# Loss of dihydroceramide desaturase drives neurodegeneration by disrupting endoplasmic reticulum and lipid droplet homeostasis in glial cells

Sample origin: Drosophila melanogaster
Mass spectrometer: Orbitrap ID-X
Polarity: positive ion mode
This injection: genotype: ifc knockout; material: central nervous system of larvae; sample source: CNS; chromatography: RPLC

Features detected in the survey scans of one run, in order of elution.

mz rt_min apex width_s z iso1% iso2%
1160.684 7.58 4.7e4 461 - - -
787.105 7.58 4.5e4 9 - - -
727.600 7.58 4.4e4 5 1 46 -
635.165 7.58 4.3e4 9 - - -
520.355 7.59 4.9e4 6 - - -
313.274 7.59 1.8e5 6 - - -
529.218 7.59 5.2e4 7 - - -
530.348 7.60 1.5e5 11 1 30 -
984.721 7.64 6.6e4 404 - - -
968.754 7.65 9.9e4 496 - - -
532.457 7.66 1.5e5 8 1 35 7
496.421 7.66 6.8e4 11 - - -
340.321 7.73 4.4e4 7 1 20 -
532.421 7.75 4.7e4 9 1 41 -
755.532 7.76 4.8e4 6 2 76 -
468.345 7.80 3.0e5 7 1 28 5
733.518 7.83 6.5e4 6 2 86 -
711.505 7.89 9.2e4 6 2 76 -
436.400 7.92 4.4e4 10 - - -
689.994 7.96 9.7e4 6 - - -
689.492 7.98 1.2e5 6 1 35 -
667.479 8.05 1.6e5 6 2 69 -
645.466 8.12 1.9e5 6 2 67 -
473.431 8.16 1.3e5 7 1 32 -
228.196 8.17 1.2e5 7 1 17 -
1166.699 8.17 4.4e4 325 - - -
430.364 8.18 1.1e5 6 - - -
487.447 8.18 5.8e4 6 1 35 -
624.456 8.18 5.7e4 6 - - -
226.180 8.18 5.6e4 8 1 18 -
623.453 8.19 2.1e5 6 2 66 -
559.394 8.21 4.7e4 8 - - -
602.463 8.22 2.3e5 6 1 37 9
574.432 8.22 1.1e5 6 1 34 -
545.380 8.23 9.1e4 6 1 14 -
381.300 8.23 7.2e4 7 1 24 -
523.324 8.23 4.6e4 6 1 31 -
410.399 8.24 7.8e4 9 1 31 -
466.426 8.26 1.9e5 8 1 33 6
601.440 8.28 2.1e5 6 2 65 -
